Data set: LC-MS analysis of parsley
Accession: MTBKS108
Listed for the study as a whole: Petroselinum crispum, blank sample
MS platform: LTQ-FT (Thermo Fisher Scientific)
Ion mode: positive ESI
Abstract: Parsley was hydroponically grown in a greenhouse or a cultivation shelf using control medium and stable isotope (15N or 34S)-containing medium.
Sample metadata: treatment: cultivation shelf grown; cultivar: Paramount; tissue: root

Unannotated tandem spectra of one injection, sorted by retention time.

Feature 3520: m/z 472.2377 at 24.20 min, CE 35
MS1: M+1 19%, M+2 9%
mz,intensity
174.157,25
244.299,28
264.109,119
290.287,23
295.332,38
339.749,34
347.277,33
353.363,36
364.349,107
383.226,22
407.905,21
418.357,48
426.328,30
436.409,108
437.309,35
442.364,30
454.276,999
455.231,85
456.063,33

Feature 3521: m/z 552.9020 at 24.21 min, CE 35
mz,intensity
165.098,72
182.014,999
208.794,49
233.245,22
238.969,49
258.978,33
328.345,29
341.192,58
359.810,25
365.156,50
370.264,72
371.076,60
371.850,25
374.011,36
381.391,22
401.088,53
404.340,21
420.391,38
423.189,72
427.202,30
432.144,38
434.970,156
458.906,33
470.203,22
477.161,64
479.307,66
488.115,61
493.304,31
507.588,27
509.041,35
534.199,98
535.697,45
538.778,58
543.972,32

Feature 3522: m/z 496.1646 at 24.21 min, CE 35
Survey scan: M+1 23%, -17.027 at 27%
mz,intensity
140.967,25
145.005,146
159.017,70
162.840,391
180.827,50
207.074,207
231.102,93
234.037,26
249.041,127
266.976,543
279.028,65
281.045,66
284.007,41
295.011,47
302.220,81
302.966,716
315.175,26
321.051,999
323.241,27
338.329,104
339.037,417
341.072,23
356.214,469
365.285,26
367.149,96
378.850,24
383.211,50
398.212,35
425.055,125
443.249,65
450.299,61
459.483,42
460.738,40
463.963,35
478.087,285
479.398,50

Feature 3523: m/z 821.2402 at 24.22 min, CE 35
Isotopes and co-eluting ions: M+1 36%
mz,intensity
368.323,445
526.772,989
556.280,175
561.113,897
602.176,251
625.071,367
634.087,157
639.846,949
654.276,175
732.406,999
789.277,460

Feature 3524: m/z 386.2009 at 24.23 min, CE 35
mz,intensity
134.091,91
137.064,59
182.127,88
247.190,43
250.054,999
258.319,24
258.941,22
264.152,42
274.078,43
286.150,20
295.019,21
296.179,34
302.190,33
340.168,40
341.242,22
350.685,63
368.172,234
370.898,31

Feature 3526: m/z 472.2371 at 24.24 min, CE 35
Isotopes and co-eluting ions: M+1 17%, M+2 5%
mz,intensity
174.157,97
207.185,23
226.026,34
244.178,57
245.270,94
258.900,28
263.094,30
264.135,445
295.139,117
325.312,85
337.976,21
339.832,80
341.028,44
343.037,23
359.285,43
383.241,36
409.932,96
418.287,61
426.237,21
427.177,62
428.063,30
436.186,26
437.287,60
448.733,30
454.351,999
455.556,74

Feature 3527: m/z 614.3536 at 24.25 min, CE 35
mz,intensity
183.232,428
244.288,722
272.066,156
352.160,180
355.363,325
356.280,464
361.024,277
369.234,229
370.907,144
394.442,451
433.063,284
454.268,417
461.007,355
467.482,662
484.204,120
485.202,241
491.701,283
498.147,461
535.482,188
539.381,999
541.198,270
549.139,215
555.079,325
570.227,788
577.396,164
588.553,170
595.600,815
596.501,989

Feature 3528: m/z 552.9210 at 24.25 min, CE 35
mz,intensity
164.969,122
182.102,999
208.842,77
238.962,313
258.197,49
294.894,121
314.171,26
314.812,54
329.215,42
344.203,23
346.392,25
348.211,25
365.124,46
370.952,249
378.045,23
379.004,24
389.174,32
405.377,39
424.384,37
435.131,169
449.349,66
459.199,30
479.063,103
488.198,24
488.816,34
507.076,20
514.228,24
516.039,32
533.887,40
542.774,21

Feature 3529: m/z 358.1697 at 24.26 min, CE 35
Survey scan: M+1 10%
mz,intensity
127.146,30
163.011,104
172.050,22
179.938,86
196.104,34
197.194,51
197.972,141
226.891,44
228.108,51
229.059,39
231.167,30
244.049,36
254.166,26
255.941,22
258.122,25
260.179,42
261.067,25
271.138,47
272.129,41
277.841,24
279.093,27
289.066,180
294.238,127
297.831,36
299.930,60
306.850,91
313.846,37
316.113,161
324.159,287
324.914,999
337.166,33
339.170,21
341.331,130
342.289,467
342.910,678
343.712,26

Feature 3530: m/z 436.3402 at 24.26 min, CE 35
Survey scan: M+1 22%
mz,intensity
149.048,52
260.231,25
260.906,24
274.110,42
279.341,22
305.238,24
307.311,35
315.083,43
348.017,22
372.035,33
390.300,101
391.116,999
392.135,33
418.202,119

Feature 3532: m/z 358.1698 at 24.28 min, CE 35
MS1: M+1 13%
mz,intensity
116.071,21
127.022,40
129.086,21
144.949,28
180.096,79
190.106,31
198.128,141
211.052,23
228.104,57
230.823,28
254.054,38
259.968,48
260.953,54
271.231,45
272.112,99
276.339,81
277.079,22
280.107,24
284.268,23
288.950,191
294.284,119
295.100,31
295.991,143
297.080,104
298.061,93
306.720,93
313.332,32
314.082,95
315.387,46
316.256,172
317.352,28
318.968,33
324.776,999
328.299,22
342.111,375
342.844,655

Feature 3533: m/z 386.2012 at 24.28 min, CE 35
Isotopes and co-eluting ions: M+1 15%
mz,intensity
134.069,144
136.982,105
181.978,87
185.836,42
187.149,37
197.060,56
203.790,36
214.234,51
218.061,36
229.138,97
232.229,32
247.237,83
250.016,999
255.089,43
257.185,129
258.922,91
264.052,74
265.187,57
266.203,88
286.075,50
288.152,49
305.171,34
315.287,112
321.660,39
323.032,49
326.916,161
340.346,46
341.237,42
342.325,148
348.281,72
350.096,144
358.287,76
363.767,76
366.353,73
368.162,748
371.225,157

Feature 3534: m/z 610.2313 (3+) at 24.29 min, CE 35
mz,intensity
190.243,45
191.151,82
249.195,56
252.127,146
263.088,59
265.140,34
267.082,70
281.075,53
299.031,48
301.203,88
303.476,57
309.280,57
321.010,82
331.140,92
333.972,113
341.070,110
365.227,45
418.493,69
423.349,127
430.249,46
448.421,160
461.469,96
463.065,152
470.245,175
475.432,93
477.899,56
495.569,154
496.397,53
528.284,79
545.128,176
556.135,98
559.865,91
565.234,134
591.303,401
592.189,999
1037.013,52

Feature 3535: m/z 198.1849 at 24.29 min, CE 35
mz,intensity
66.944,162
68.928,569
71.011,111
72.046,160
79.000,327
80.878,722
83.063,999
84.934,82
86.037,214
91.001,81
93.063,474
95.016,637
96.942,977
99.139,98
100.034,452
107.039,422
108.979,170
110.078,115
110.969,478
114.067,318
121.059,638
123.137,126
125.117,276
128.086,226
135.145,193
138.158,56
139.120,103
142.009,86
151.967,160
153.982,59
156.099,200
156.930,187
163.166,123
170.048,109
180.028,678
181.141,112

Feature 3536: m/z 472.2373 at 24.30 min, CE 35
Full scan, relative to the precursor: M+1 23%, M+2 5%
mz,intensity
152.004,306
174.093,180
190.001,196
245.133,265
268.886,183
273.324,303
296.090,421
297.373,145
303.865,653
308.140,191
309.282,410
312.208,141
317.118,294
324.281,269
325.122,520
341.069,419
341.825,491
343.134,477
345.023,248
354.044,182
365.349,124
371.140,210
373.811,175
374.778,129
380.143,154
393.192,991
394.004,243
399.260,142
414.062,446
428.326,710
428.966,174
430.210,583
432.514,150
454.960,197
456.051,999
468.031,180

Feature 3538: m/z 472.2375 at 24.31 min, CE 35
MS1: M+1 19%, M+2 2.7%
mz,intensity
133.177,144
174.160,236
175.196,80
179.095,105
183.083,106
204.807,87
226.173,66
229.123,121
242.244,304
245.197,173
260.089,165
264.127,657
265.083,624
290.787,66
295.210,93
296.307,165
297.005,59
321.217,59
328.279,90
342.276,228
343.319,98
357.273,131
358.299,165
381.031,101
400.758,68
419.398,223
423.411,166
427.111,711
436.482,136
437.260,150
438.445,187
442.969,92
454.349,385
455.179,999
456.155,262
464.164,253

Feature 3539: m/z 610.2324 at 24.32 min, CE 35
mz,intensity
200.058,40
215.082,60
317.363,115
318.346,43
321.274,21
336.231,43
339.330,66
355.435,107
381.084,103
410.096,120
420.229,27
429.417,131
446.127,53
447.125,60
447.965,339
457.206,21
463.276,277
477.832,70
478.909,81
480.113,101
481.146,120
495.292,74
500.879,74
509.523,38
534.260,70
561.936,107
565.500,40
566.373,40
574.520,80
591.979,999

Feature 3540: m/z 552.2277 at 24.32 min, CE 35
mz,intensity
162.835,28
165.022,360
182.073,999
228.078,33
239.086,398
241.140,161
257.292,43
274.088,56
307.335,51
314.040,74
334.016,73
348.070,41
365.049,68
371.357,46
372.225,45
375.276,42
376.228,29
376.963,100
390.177,115
420.927,62
422.261,95
450.309,79
470.023,103
472.376,31
478.693,193
487.152,54
487.918,91
488.673,29
506.216,58
508.264,55
515.317,93
524.038,40
528.726,43
534.200,112
535.341,77
542.778,55

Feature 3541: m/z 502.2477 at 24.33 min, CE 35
mz,intensity
162.894,79
209.043,293
238.953,999
251.054,66
252.143,28
258.923,176
263.136,23
282.912,24
295.127,234
300.229,57
302.126,42
304.361,82
305.074,52
317.209,66
321.285,37
325.308,123
355.878,46
364.330,116
368.271,55
371.138,619
373.099,41
374.240,389
387.069,30
416.489,37
427.322,55
441.185,28
442.886,120
454.924,29
455.974,51
458.212,66
466.573,73
472.069,22
484.353,131
485.257,433
486.168,127
494.043,84

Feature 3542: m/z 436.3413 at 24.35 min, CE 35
mz,intensity
149.070,29
307.080,60
320.923,46
339.025,37
360.322,20
363.718,28
391.195,999
418.150,181
418.930,24
427.170,60

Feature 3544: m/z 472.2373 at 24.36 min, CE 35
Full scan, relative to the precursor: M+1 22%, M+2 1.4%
mz,intensity
133.077,21
146.022,78
157.066,23
174.083,128
174.906,21
199.139,25
234.281,26
241.149,61
245.303,232
259.791,183
264.063,999
265.108,411
278.192,30
293.208,36
295.080,378
295.839,44
324.286,37
330.833,21
337.149,25
339.743,190
340.778,89
342.181,35
343.404,40
357.353,34
358.251,29
369.365,114
413.510,20
418.397,60
426.324,23
427.300,55
431.312,27
451.360,37
454.520,186
455.266,120
463.538,46

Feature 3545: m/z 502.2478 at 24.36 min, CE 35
mz,intensity
145.159,67
162.980,100
208.842,337
238.984,999
241.140,57
259.152,96
264.141,74
272.323,26
285.249,23
286.129,42
291.194,27
294.733,213
301.114,38
305.248,25
326.188,28
339.855,145
340.836,117
355.709,32
370.796,963
374.147,648
383.723,27
384.451,47
387.455,132
388.109,32
416.266,69
424.305,29
426.063,52
437.115,51
440.075,57
441.515,64
456.075,91
471.412,56
474.297,41
484.146,220
485.242,100
486.223,69

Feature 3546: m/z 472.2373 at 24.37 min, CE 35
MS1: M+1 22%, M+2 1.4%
mz,intensity
134.029,95
143.867,63
161.855,101
175.192,69
186.925,81
245.279,121
258.904,117
260.229,132
264.121,542
265.138,533
273.980,80
289.182,228
293.954,768
294.975,78
296.062,155
297.019,121
301.176,94
311.940,999
325.168,341
327.346,262
340.938,244
341.994,136
343.211,110
364.073,83
392.949,68
403.091,69
412.398,74
428.083,138
430.378,141
436.981,70
450.813,263
451.805,80
452.961,218
455.697,185
456.442,354
457.153,98

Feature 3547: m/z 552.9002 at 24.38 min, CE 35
mz,intensity
164.917,261
182.029,999
185.026,42
208.049,48
208.853,166
217.115,126
226.996,86
239.166,194
244.143,169
295.198,47
308.026,44
341.296,275
353.439,45
362.077,55
365.182,156
370.925,326
371.938,97
390.198,140
405.146,73
406.141,64
418.035,85
420.134,142
450.033,55
471.329,42
473.215,65
478.764,328
479.996,281
487.685,150
488.505,77
495.484,55
506.103,394
508.020,74
520.897,57
534.107,232
535.131,102
536.350,59

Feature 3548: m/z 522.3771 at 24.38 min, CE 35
mz,intensity
165.054,185
181.971,999
211.118,23
390.149,29
391.250,38
412.752,27
514.067,48

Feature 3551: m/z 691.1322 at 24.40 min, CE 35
mz,intensity
219.247,272
310.714,130
337.095,307
362.307,152
385.428,156
395.487,143
438.193,176
440.339,226
465.395,105
466.248,170
472.338,121
475.219,165
488.112,758
498.124,138
510.005,121
515.556,60
520.704,315
521.409,327
528.374,999
540.779,87
570.016,225
576.674,113
585.689,165
610.939,78
655.356,217
662.543,245
673.379,850

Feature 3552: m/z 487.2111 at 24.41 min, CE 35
mz,intensity
146.010,88
147.002,54
167.992,44
183.079,41
186.070,192
214.111,171
306.345,153
311.144,192
336.900,100
340.794,171
342.341,127
356.113,999
357.135,340
358.213,221
362.917,51
370.385,233
371.004,161
373.926,44
384.684,110
397.213,96
398.956,42
413.280,62
416.425,34
421.396,39
425.368,29
441.377,102
442.323,347
445.942,185
448.215,46
452.172,29
459.339,86
463.720,42
465.057,157
469.095,435
470.371,505

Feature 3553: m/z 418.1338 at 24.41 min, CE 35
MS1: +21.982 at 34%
mz,intensity
132.108,32
133.937,35
152.073,73
170.078,209
212.146,50
230.948,35
287.273,22
288.880,29
332.249,202
338.106,42
356.278,313
372.312,55
374.184,999
382.271,42
400.178,464

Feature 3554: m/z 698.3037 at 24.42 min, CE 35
mz,intensity
244.971,112
300.144,173
431.183,77
434.346,526
457.192,93
461.962,999
476.187,791
480.455,441
505.135,372
538.547,456
562.383,90
565.154,213
566.390,855
567.298,130
600.269,200
602.230,643
608.107,707
611.712,115
679.925,362
680.615,100

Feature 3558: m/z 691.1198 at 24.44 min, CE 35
mz,intensity
244.153,650
245.102,217
341.115,204
343.096,271
390.859,268
412.359,646
413.109,440
429.803,999
438.330,255
441.329,204
474.403,165
490.982,216
528.289,625
538.352,221
551.108,158
555.312,884
560.444,349
561.205,178
632.592,899
635.928,553
647.452,592
656.307,293
660.706,451
672.056,431
673.005,959

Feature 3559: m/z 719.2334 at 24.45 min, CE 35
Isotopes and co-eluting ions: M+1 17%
mz,intensity
398.118,223
457.291,758
474.682,181
519.342,971
527.141,195
529.179,153
537.287,167
587.315,999
603.124,339
699.123,785

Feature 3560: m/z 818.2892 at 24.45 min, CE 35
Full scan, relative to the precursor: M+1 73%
mz,intensity
268.982,135
274.062,52
303.339,65
329.271,157
331.958,23
347.077,322
364.287,109
365.138,318
390.438,73
436.287,197
450.869,184
480.156,47
523.332,62
573.048,59
580.033,38
615.453,54
632.361,33
633.375,81
653.676,24
737.707,71
742.931,144
800.173,999
800.841,87

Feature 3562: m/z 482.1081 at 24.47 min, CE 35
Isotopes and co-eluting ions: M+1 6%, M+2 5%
mz,intensity
335.060,22
352.142,999
353.127,234
463.211,61
464.275,29

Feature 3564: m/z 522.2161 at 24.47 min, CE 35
mz,intensity
165.022,207
182.084,999
258.797,28
286.288,21
314.231,30
391.415,21
393.161,96
457.278,31
474.191,24
502.933,31
504.184,93
513.988,38

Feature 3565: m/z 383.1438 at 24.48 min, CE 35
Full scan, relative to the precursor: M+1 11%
mz,intensity
145.138,27
203.142,107
217.120,63
221.001,105
227.093,44
245.121,90
263.084,623
299.058,28
329.277,32
347.213,142
348.257,47
365.219,999

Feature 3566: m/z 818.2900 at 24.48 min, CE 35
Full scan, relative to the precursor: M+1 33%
mz,intensity
229.054,147
272.977,57
286.922,162
329.179,295
332.000,223
346.907,119
365.145,477
375.176,225
385.070,100
414.856,59
436.283,999
457.120,121
484.885,103
505.015,78
513.775,100
521.209,52
597.131,66
626.148,200
655.434,74
772.304,209
774.307,47
799.468,69
800.423,272

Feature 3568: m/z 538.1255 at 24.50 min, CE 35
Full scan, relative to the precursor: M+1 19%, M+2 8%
mz,intensity
231.072,51
306.076,96
307.146,42
317.130,53
318.141,22
334.052,999
335.090,428
409.082,809
410.189,387
520.231,99
521.337,92

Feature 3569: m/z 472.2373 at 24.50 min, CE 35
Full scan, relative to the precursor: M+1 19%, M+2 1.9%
mz,intensity
134.162,150
144.985,90
174.102,77
199.177,56
240.927,92
252.930,71
264.057,219
265.243,486
266.198,157
277.017,59
294.283,261
294.986,133
295.914,176
297.062,97
307.977,51
311.247,186
311.936,999
324.288,350
324.999,132
327.222,51
340.322,103
341.187,157
342.981,93
345.170,187
357.186,57
359.283,183
383.147,53
389.881,87
393.361,99
421.847,57
438.180,123
446.411,71
455.966,229
456.830,72
464.538,235
465.332,230

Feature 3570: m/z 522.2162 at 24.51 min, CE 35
mz,intensity
165.017,223
182.038,999
226.877,21
231.031,29
264.193,24
266.957,49
313.964,102
319.135,37
342.250,40
346.782,27
359.988,106
364.265,35
365.400,38
375.161,23
376.132,27
390.231,46
391.140,43
391.937,37
393.111,193
400.349,22
424.103,20
431.052,28
503.477,33
504.545,85

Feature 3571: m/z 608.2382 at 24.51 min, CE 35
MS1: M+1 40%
mz,intensity
238.294,197
244.950,38
253.848,80
304.213,99
316.996,453
355.171,264
358.065,82
410.274,166
431.496,277
446.214,999
456.198,63
468.073,56
477.499,122
478.185,86
479.571,41
489.713,97
513.851,48
549.286,24
560.433,91
563.492,100
564.135,117
568.167,108
572.018,238
589.276,227
590.393,477
591.540,117
